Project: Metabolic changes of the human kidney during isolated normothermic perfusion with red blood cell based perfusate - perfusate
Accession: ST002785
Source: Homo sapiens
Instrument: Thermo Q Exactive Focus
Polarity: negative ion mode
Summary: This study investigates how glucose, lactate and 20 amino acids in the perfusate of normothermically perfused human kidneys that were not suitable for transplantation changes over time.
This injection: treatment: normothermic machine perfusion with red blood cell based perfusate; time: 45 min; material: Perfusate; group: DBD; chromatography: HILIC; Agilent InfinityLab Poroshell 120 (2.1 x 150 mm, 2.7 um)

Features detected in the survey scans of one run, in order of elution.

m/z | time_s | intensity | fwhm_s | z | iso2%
125.900 | 894 | 3.6e4 | 4 | - | -
78.959 | 894 | 1.9e5 | 11 | - | -
87.045 | 895 | 3.8e4 | 57 | - | -
175.017 | 896 | 2.0e5 | 10 | - | -
78.958 | 896 | 1.9e5 | 4 | - | -
119.070 | 897 | 5.1e4 | 10 | - | -
125.900 | 897 | 3.5e4 | 4 | - | -
131.071 | 898 | 6.9e4 | 42 | - | -
85.029 | 898 | 5.4e4 | 248 | - | -
175.005 | 898 | 3.4e4 | 5 | - | -
76.970 | 899 | 5.8e4 | 4 | - | -
583.974 | 899 | 5.0e4 | 112 | - | -
76.970 | 900 | 5.9e4 | 9 | - | -
98.967 | 900 | 4.4e4 | 6 | - | -
174.893 | 900 | 1.6e5 | 4 | - | -
125.900 | 901 | 3.6e4 | 8 | - | -
78.958 | 902 | 1.9e5 | 7 | - | -
174.908 | 902 | 3.6e4 | 3 | - | -
84.009 | 903 | 4.8e4 | 123 | - | -
181.071 | 903 | 4.6e4 | 1 | - | -
174.893 | 903 | 1.5e5 | 2 | - | -
96.977 | 903 | 8.5e4 | 10 | - | -
136.991 | 904 | 6.5e4 | 60 | - | -
175.020 | 906 | 1.6e5 | 12 | - | -
78.958 | 909 | 1.8e5 | 3 | - | -
174.899 | 909 | 4.4e4 | 9 | - | -
174.907 | 909 | 4.0e4 | 5 | - | -
287.081 | 910 | 2.9e5 | 181 | - | -
174.895 | 910 | 1.9e5 | 28 | - | -
638.005 | 910 | 6.9e4 | 160 | - | -
119.000 | 910 | 5.1e4 | 13 | - | -
96.960 | 910 | 3.4e4 | 23 | - | -
96.977 | 912 | 7.5e4 | 8 | - | -
78.959 | 912 | 1.2e5 | 3 | - | -
78.958 | 913 | 1.9e5 | 9 | - | -
76.970 | 914 | 6.1e4 | 6 | - | -
358.906 | 914 | 5.0e4 | 185 | - | -
76.970 | 916 | 6.3e4 | 2 | - | -
96.977 | 917 | 7.8e4 | 4 | - | -
96.977 | 918 | 7.7e4 | 3 | - | -
76.970 | 918 | 6.3e4 | 4 | - | -
125.900 | 918 | 3.7e4 | 12 | - | -
78.958 | 919 | 1.8e5 | 11 | - | -
174.899 | 919 | 4.8e4 | 5 | - | -
122.025 | 919 | 3.6e4 | 15 | - | -
140.986 | 920 | 7.7e4 | 100 | - | -
119.070 | 921 | 4.8e4 | 20 | - | -
78.958 | 922 | 9.9e4 | 2 | - | -
78.958 | 922 | 1.2e5 | 1 | - | -
96.977 | 923 | 7.6e4 | 4 | - | -
76.970 | 923 | 6.4e4 | 4 | - | -
98.967 | 923 | 4.7e4 | 33 | - | -
174.907 | 923 | 3.6e4 | 9 | - | -
76.970 | 926 | 5.5e4 | 4 | - | -
125.900 | 927 | 3.8e4 | 5 | - | -
78.958 | 927 | 1.8e5 | 12 | - | -
174.893 | 927 | 1.6e5 | 10 | - | -
119.069 | 928 | 5.4e4 | 12 | - | -
174.907 | 929 | 3.4e4 | 17 | - | -
80.975 | 930 | 1.2e5 | 9 | - | -
196.903 | 932 | 3.8e4 | 3 | - | -
174.893 | 933 | 1.5e5 | 3 | - | -
175.015 | 936 | 6.9e4 | 3 | - | -
119.069 | 936 | 5.3e4 | 6 | - | -
76.970 | 937 | 6.4e4 | 2 | - | -
175.018 | 938 | 1.7e5 | 14 | - | -
131.071 | 938 | 7.4e4 | 279 | - | -
159.077 | 938 | 3.8e4 | 10 | - | -
196.903 | 939 | 3.6e4 | 5 | - | -
125.900 | 940 | 3.7e4 | 12 | - | -
76.970 | 940 | 7.1e4 | 3 | - | -
119.000 | 941 | 5.1e4 | 9 | - | -
78.958 | 941 | 1.7e5 | 6 | - | -
174.893 | 941 | 1.7e5 | 3 | - | -
305.875 | 943 | 3.8e4 | 9 | - | -
76.970 | 944 | 5.9e4 | 9 | - | -
78.958 | 945 | 1.6e5 | 10 | - | -
78.958 | 946 | 1.6e5 | 6 | - | -
78.958 | 948 | 1.7e5 | 7 | - | -
175.019 | 951 | 1.6e5 | 3 | - | -
174.899 | 951 | 5.1e4 | 32 | - | -
111.009 | 952 | 5.7e4 | 13 | - | -
76.970 | 952 | 6.2e4 | 3 | - | -
78.958 | 953 | 1.6e5 | 6 | - | -
88.040 | 954 | 1.0e5 | 3 | - | -
135.031 | 954 | 4.3e4 | 2 | - | -
221.066 | 954 | 4.0e4 | 4 | - | -
76.970 | 955 | 5.9e4 | 5 | - | -
174.908 | 955 | 3.9e4 | 9 | - | -
175.017 | 957 | 1.6e5 | 1 | - | -
119.069 | 957 | 5.3e4 | 3 | - | -
174.108 | 958 | 3.8e4 | 21 | - | -
78.959 | 958 | 1.1e5 | 3 | - | -
96.977 | 958 | 9.1e4 | 25 | - | -
131.082 | 960 | 2.6e5 | 26 | - | -
118.999 | 961 | 4.7e4 | 3 | - | -
78.958 | 961 | 1.7e5 | 9 | - | -
140.120 | 961 | 7.0e4 | 21 | - | -
98.967 | 961 | 4.8e4 | 41 | - | -
183.130 | 962 | 1.8e5 | 22 | - | -
96.977 | 962 | 9.1e4 | 4 | - | -
119.000 | 962 | 5.0e4 | 4 | - | -
125.900 | 964 | 3.4e4 | 12 | - | -
124.040 | 966 | 6.7e4 | 65 | - | -
174.899 | 968 | 4.5e4 | 19 | - | -
175.018 | 969 | 1.6e5 | 10 | - | -
119.069 | 969 | 5.2e4 | 13 | - | -
174.893 | 969 | 1.6e5 | 5 | - | -
78.958 | 970 | 1.6e5 | 13 | - | -
76.970 | 970 | 6.0e4 | 6 | - | -
96.977 | 972 | 9.1e4 | 25 | - | -
118.999 | 972 | 5.2e4 | 3 | - | -
125.900 | 972 | 3.7e4 | 13 | - | -
119.070 | 973 | 4.8e4 | 2 | - | -
174.893 | 974 | 1.4e5 | 4 | - | -
78.958 | 976 | 1.5e5 | 6 | - | -
174.896 | 978 | 1.5e5 | 6 | - | -
119.001 | 978 | 4.8e4 | 8 | - | -
146.101 | 978 | 7.9e4 | 25 | - | -
125.900 | 979 | 3.5e4 | 2 | - | -
78.958 | 980 | 1.3e5 | 4 | - | -
76.970 | 980 | 6.1e4 | 7 | - | -
119.070 | 982 | 4.5e4 | 2 | - | -
174.893 | 983 | 1.4e5 | 2 | - | -
78.959 | 983 | 1.2e5 | 6 | - | -
140.986 | 983 | 8.9e4 | 44 | - | -
118.999 | 983 | 4.9e4 | 2 | - | -
136.991 | 984 | 6.3e4 | 73 | - | -
175.020 | 984 | 1.2e5 | 2 | - | -
78.958 | 985 | 1.6e5 | 10 | - | -
119.001 | 986 | 5.1e4 | 4 | - | -
119.069 | 989 | 5.4e4 | 4 | - | -
76.970 | 989 | 6.6e4 | 11 | - | -
125.900 | 989 | 3.5e4 | 5 | - | -
175.020 | 990 | 9.0e4 | 1 | - | -
78.958 | 991 | 1.5e5 | 9 | - | -
157.087 | 991 | 7.5e4 | 467 | - | -
118.999 | 991 | 5.2e4 | 6 | - | -
174.893 | 992 | 1.5e5 | 7 | - | -
175.017 | 993 | 1.5e5 | 4 | - | -
125.900 | 993 | 3.4e4 | 4 | - | -
111.009 | 995 | 6.4e4 | 107 | - | -
119.000 | 995 | 5.4e4 | 3 | - | -
174.895 | 995 | 1.5e5 | 5 | - | -
175.020 | 996 | 1.5e5 | 3 | - | -
118.999 | 997 | 4.6e4 | 3 | - | -
174.893 | 997 | 1.3e5 | 3 | - | -
374.865 | 998 | 3.6e4 | 30 | - | -
78.959 | 999 | 1.4e5 | 11 | - | -
175.020 | 1000 | 1.3e5 | 2 | - | -
119.069 | 1000 | 5.3e4 | 7 | - | -
76.970 | 1001 | 7.2e4 | 6 | - | -
174.893 | 1001 | 1.3e5 | 3 | - | -
118.999 | 1001 | 4.7e4 | 4 | - | -
125.900 | 1004 | 3.5e4 | 12 | - | -
122.025 | 1004 | 3.7e4 | 140 | - | -
119.000 | 1005 | 5.2e4 | 3 | - | -
78.958 | 1005 | 1.5e5 | 9 | - | -
174.895 | 1006 | 1.5e5 | 17 | - | -
78.958 | 1007 | 1.4e5 | 2 | - | -
119.000 | 1009 | 5.4e4 | 4 | - | -
105.019 | 1009 | 1.3e5 | 73 | - | -
78.958 | 1010 | 1.3e5 | 5 | - | -
78.958 | 1013 | 1.3e5 | 7 | - | -
119.000 | 1015 | 5.0e4 | 6 | - | -
76.970 | 1015 | 6.9e4 | 13 | - | -
78.958 | 1017 | 1.6e5 | 4 | - | -
174.891 | 1017 | 5.7e4 | 3 | - | -
78.958 | 1018 | 1.4e5 | 6 | - | -
175.016 | 1018 | 7.6e4 | 2 | - | -
175.019 | 1020 | 1.5e5 | 3 | - | -
95.980 | 1020 | 1.5e5 | 240 | - | -
175.015 | 1021 | 6.1e4 | 2 | - | -
119.000 | 1021 | 5.2e4 | 5 | - | -
78.958 | 1022 | 1.6e5 | 10 | - | -
175.017 | 1023 | 1.4e5 | 3 | - | -
174.899 | 1023 | 6.1e4 | 4 | - | -
119.069 | 1023 | 5.6e4 | 3 | - | -
174.899 | 1023 | 4.3e4 | 4 | - | -
119.001 | 1025 | 5.1e4 | 4 | - | -
78.959 | 1025 | 9.9e4 | 1 | - | -
175.019 | 1025 | 1.4e5 | 3 | - | -
119.070 | 1025 | 5.0e4 | 4 | - | -
175.017 | 1027 | 1.2e5 | 3 | - | -
118.999 | 1028 | 5.1e4 | 5 | - | -
174.892 | 1030 | 5.1e4 | 1 | - | -
175.020 | 1031 | 1.3e5 | 3 | - | -
119.070 | 1031 | 4.7e4 | 3 | - | -
119.000 | 1032 | 5.3e4 | 8 | - | -
76.970 | 1032 | 7.4e4 | 15 | - | -
78.958 | 1033 | 1.4e5 | 8 | - | -
140.986 | 1033 | 8.7e4 | 66 | - | -
119.069 | 1034 | 5.5e4 | 6 | - | -
305.875 | 1034 | 4.8e4 | 4 | - | -
175.018 | 1034 | 1.4e5 | 5 | - | -
174.893 | 1036 | 1.1e5 | 4 | - | -
175.020 | 1038 | 1.2e5 | 3 | - | -
119.070 | 1038 | 4.5e4 | 4 | - | -
78.958 | 1038 | 1.5e5 | 3 | - | -
76.970 | 1038 | 6.6e4 | 17 | - | -
119.000 | 1038 | 5.2e4 | 5 | - | -
174.895 | 1040 | 1.4e5 | 5 | - | -
256.871 | 1041 | 6.2e4 | 235 | - | -
78.958 | 1041 | 1.4e5 | 8 | - | -
175.017 | 1041 | 1.4e5 | 5 | - | -
105.019 | 1042 | 1.4e5 | 135 | - | -
119.001 | 1042 | 5.3e4 | 2 | - | -
360.958 | 1043 | 7.8e4 | 234 | - | -
119.000 | 1045 | 4.9e4 | 3 | - | -
115.007 | 1046 | 1.8e5 | 2 | - | -
78.958 | 1046 | 1.6e5 | 5 | - | -
175.019 | 1048 | 1.4e5 | 6 | - | -
119.070 | 1048 | 5.6e4 | 6 | - | -
174.899 | 1048 | 4.3e4 | 5 | - | -
151.040 | 1048 | 4.2e4 | 171 | - | -
124.040 | 1049 | 7.0e4 | 199 | - | -
143.071 | 1049 | 6.8e4 | 420 | - | -
125.900 | 1050 | 3.8e4 | 5 | - | -
175.020 | 1050 | 9.0e4 | 2 | - | -
119.071 | 1050 | 3.9e4 | 2 | - | -
78.958 | 1052 | 1.4e5 | 7 | - | -
174.893 | 1052 | 1.2e5 | 6 | - | -
119.000 | 1053 | 5.8e4 | 4 | - | -
120.035 | 1054 | 1.7e5 | 432 | - | -
174.894 | 1054 | 1.4e5 | 11 | - | -
175.020 | 1054 | 9.5e4 | 3 | - | -
119.000 | 1054 | 5.4e4 | 5 | - | -
101.024 | 1055 | 1.3e5 | 417 | - | -
78.958 | 1055 | 1.6e5 | 4 | - | -
175.018 | 1055 | 1.4e5 | 7 | - | -
119.069 | 1055 | 5.6e4 | 6 | - | -
76.970 | 1056 | 6.0e4 | 3 | - | -
174.897 | 1056 | 4.7e4 | 2 | - | -
175.020 | 1057 | 1.1e5 | 1 | - | -
78.958 | 1059 | 1.3e5 | 6 | - | -
78.958 | 1061 | 1.3e5 | 7 | - | -
119.071 | 1061 | 4.2e4 | 2 | - | -
174.894 | 1061 | 1.3e5 | 6 | - | -
119.000 | 1061 | 5.1e4 | 6 | - | -
175.017 | 1063 | 1.3e5 | 4 | - | -
78.959 | 1065 | 1.4e5 | 6 | - | -
119.070 | 1065 | 4.7e4 | 2 | - | -
115.007 | 1066 | 1.9e5 | 27 | - | -
78.958 | 1067 | 1.5e5 | 6 | - | -
175.018 | 1067 | 1.3e5 | 4 | - | -
119.069 | 1067 | 5.4e4 | 4 | - | -
117.056 | 1068 | 3.7e4 | 136 | - | -
174.893 | 1069 | 1.2e5 | 2 | - | -
118.999 | 1069 | 4.5e4 | 2 | - | -
236.971 | 1070 | 3.7e4 | 196 | - | -
174.895 | 1071 | 1.3e5 | 9 | - | -
119.069 | 1072 | 5.6e4 | 2 | - | -
118.999 | 1072 | 4.1e4 | 3 | - | -
76.970 | 1073 | 6.8e4 | 19 | - | -
119.070 | 1073 | 4.7e4 | 4 | - | -
125.900 | 1073 | 3.9e4 | 5 | - | -
175.020 | 1073 | 1.2e5 | 4 | - | -
78.958 | 1074 | 1.3e5 | 4 | - | -
174.895 | 1074 | 1.3e5 | 4 | - | -
119.000 | 1074 | 5.2e4 | 8 | - | -
115.007 | 1076 | 1.8e5 | 4 | 1 | -
175.020 | 1077 | 1.2e5 | 2 | - | -
234.975 | 1077 | 8.8e4 | 350 | - | -
78.958 | 1078 | 1.5e5 | 7 | - | -
115.007 | 1080 | 1.8e5 | 7 | - | -
119.069 | 1080 | 5.8e4 | 8 | - | -
78.958 | 1082 | 1.4e5 | 9 | - | -
78.958 | 1082 | 8.6e4 | 1 | - | -
174.892 | 1083 | 8.4e4 | 3 | - | -
76.970 | 1083 | 6.7e4 | 3 | - | -
76.970 | 1085 | 6.3e4 | 4 | - | -
174.894 | 1087 | 1.3e5 | 4 | - | -
119.000 | 1087 | 5.0e4 | 13 | - | -
119.069 | 1089 | 5.3e4 | 4 | - | -
76.970 | 1090 | 6.9e4 | 3 | - | -
175.020 | 1093 | 1.2e5 | 12 | - | -
119.070 | 1093 | 5.5e4 | 4 | - | -
76.970 | 1094 | 7.0e4 | 3 | - | -
78.959 | 1094 | 8.4e4 | 4 | - | -
174.893 | 1095 | 1.1e5 | 1 | - | -
173.072 | 1095 | 6.3e4 | 441 | - | -
76.970 | 1095 | 6.1e4 | 1 | - | -
96.977 | 1096 | 9.9e4 | 111 | - | -
78.958 | 1097 | 1.3e5 | 17 | - | -
119.069 | 1098 | 5.4e4 | 6 | - | -
434.833 | 1101 | 4.4e4 | 21 | - | -
342.947 | 1101 | 4.3e4 | 120 | - | -
174.895 | 1101 | 1.1e5 | 4 | - | -
111.009 | 1101 | 5.9e4 | 81 | - | -
76.970 | 1102 | 6.8e4 | 3 | - | -
76.970 | 1104 | 6.7e4 | 2 | - | -
151.061 | 1105 | 4.8e4 | 239 | - | -
276.887 | 1106 | 5.1e4 | 206 | - | -
125.900 | 1106 | 3.6e4 | 23 | - | -
76.970 | 1108 | 7.4e4 | 10 | - | -
228.004 | 1109 | 1.0e5 | 285 | - | -
119.070 | 1109 | 5.0e4 | 11 | - | -
156.005 | 1115 | 1.9e5 | 533 | - | -
334.848 | 1115 | 2.3e5 | 67 | - | -
78.959 | 1115 | 7.0e4 | 13 | - | -
276.879 | 1116 | 9.3e4 | 240 | - | -
162.982 | 1117 | 7.8e4 | 600 | - | -
167.987 | 1117 | 4.7e4 | 251 | - | -
135.045 | 1118 | 4.3e4 | 480 | - | -
76.970 | 1119 | 8.4e4 | 7 | - | -
129.056 | 1120 | 2.2e5 | 531 | - | -
335.848 | 1120 | 4.2e4 | 34 | - | -
78.958 | 1120 | 1.2e5 | 26 | - | -
180.900 | 1120 | 1.1e5 | 264 | - | -
348.921 | 1120 | 3.5e4 | 39 | - | -
229.001 | 1121 | 8.1e4 | 220 | - | -
430.836 | 1121 | 6.6e4 | 47 | - | -
412.826 | 1121 | 4.7e4 | 33 | - | -
428.910 | 1121 | 3.9e4 | 45 | - | -
140.986 | 1121 | 1.0e5 | 141 | - | -
372.970 | 1121 | 3.4e4 | 34 | - | -
324.937 | 1123 | 6.1e4 | 102 | - | -
353.859 | 1123 | 5.7e4 | 45 | - | -
313.900 | 1123 | 4.1e4 | 47 | - | -
314.897 | 1123 | 3.6e4 | 38 | - | -
372.867 | 1125 | 4.3e4 | 42 | - | -
119.070 | 1126 | 5.4e4 | 14 | - | -
332.084 | 1126 | 1.4e5 | 452 | - | -
368.944 | 1126 | 8.4e4 | 43 | - | -
139.007 | 1126 | 3.9e4 | 73 | - | -
349.098 | 1127 | 7.6e4 | 271 | 1 | -
125.900 | 1127 | 3.8e4 | 7 | - | -
294.890 | 1127 | 1.4e5 | 58 | 1 | -
175.020 | 1127 | 6.2e4 | 1 | - | -
235.922 | 1127 | 1.1e5 | 56 | - | -
245.015 | 1127 | 1.0e5 | 298 | - | -
156.012 | 1127 | 6.1e4 | 423 | - | -
236.920 | 1128 | 7.5e4 | 51 | - | -
331.910 | 1128 | 7.3e4 | 44 | - | -
298.894 | 1128 | 3.6e4 | 41 | - | -
156.998 | 1129 | 2.9e5 | 521 | - | -
408.888 | 1129 | 1.0e5 | 41 | - | -
171.102 | 1129 | 1.2e5 | 651 | - | -
294.993 | 1129 | 1.1e5 | 50 | - | -
348.103 | 1130 | 1.2e5 | 424 | - | -
390.877 | 1130 | 6.3e4 | 47 | - | -
356.907 | 1130 | 5.1e4 | 54 | - | -
114.936 | 1130 | 3.8e4 | 81 | - | -
168.980 | 1130 | 1.5e5 | 330 | - | -
196.895 | 1130 | 1.1e5 | 170 | - | -
96.977 | 1132 | 1.2e5 | 37 | - | -
118.999 | 1132 | 4.8e4 | 3 | - | -
148.973 | 1132 | 4.0e4 | 250 | - | -
253.933 | 1133 | 9.0e4 | 56 | - | -
254.931 | 1133 | 6.9e4 | 57 | - | -
111.000 | 1133 | 5.5e4 | 393 | - | -
288.082 | 1134 | 6.5e4 | 44 | - | -
158.952 | 1134 | 4.3e4 | 8 | - | -
119.070 | 1135 | 5.0e4 | 4 | - | -
125.900 | 1135 | 3.7e4 | 3 | - | -
157.005 | 1135 | 1.1e5 | 438 | - | -
76.970 | 1135 | 8.8e4 | 6 | - | -
136.991 | 1136 | 6.9e4 | 278 | - | -
119.000 | 1136 | 5.3e4 | 6 | - | -
202.035 | 1136 | 3.9e4 | 200 | - | -
125.900 | 1137 | 3.7e4 | 4 | - | -
174.899 | 1137 | 4.3e4 | 6 | - | -
266.908 | 1137 | 3.9e4 | 50 | - | -
265.147 | 1138 | 7.5e4 | 81 | - | -
96.960 | 1138 | 8.7e4 | 60 | - | -
112.955 | 1139 | 4.0e4 | 97 | - | -
76.970 | 1140 | 9.9e4 | 4 | - | -
254.938 | 1141 | 4.0e4 | 57 | - | -
294.831 | 1142 | 5.5e4 | 60 | - | -
175.020 | 1142 | 4.1e4 | 4 | - | -
76.970 | 1142 | 9.5e4 | 5 | - | -
388.893 | 1143 | 4.8e4 | 52 | - | -
119.000 | 1144 | 5.2e4 | 10 | - | -
78.958 | 1145 | 4.7e4 | 17 | - | -
174.895 | 1146 | 3.9e4 | 2 | - | -
119.071 | 1146 | 3.8e4 | 2 | - | -
290.077 | 1147 | 3.6e4 | 45 | - | -
344.997 | 1147 | 5.4e4 | 46 | - | -
78.959 | 1147 | 4.0e4 | 14 | - | -
285.919 | 1147 | 7.8e4 | 73 | - | -
350.860 | 1147 | 5.2e4 | 64 | 1 | -
213.963 | 1147 | 4.4e4 | 83 | - | -
175.018 | 1147 | 3.7e4 | 14 | - | -
190.035 | 1147 | 3.5e4 | 63 | - | -
196.910 | 1148 | 1.3e5 | 82 | - | -
175.020 | 1148 | 3.7e4 | 4 | - | -
119.069 | 1148 | 4.7e4 | 7 | - | -
316.044 | 1149 | 7.2e4 | 56 | - | -
76.970 | 1150 | 1.0e5 | 4 | - | -
96.977 | 1151 | 1.5e5 | 16 | - | -
125.900 | 1151 | 3.7e4 | 6 | - | -
167.983 | 1154 | 2.1e5 | 360 | - | -
292.086 | 1156 | 6.2e4 | 50 | 1 | -
125.900 | 1156 | 3.6e4 | 9 | - | -
217.853 | 1158 | 8.9e4 | 58 | - | -
236.929 | 1159 | 7.9e4 | 57 | - | -
197.903 | 1159 | 5.3e4 | 83 | - | -
76.970 | 1159 | 1.2e5 | 8 | - | -
184.994 | 1161 | 1.1e5 | 385 | - | -
214.859 | 1161 | 5.0e4 | 48 | - | -
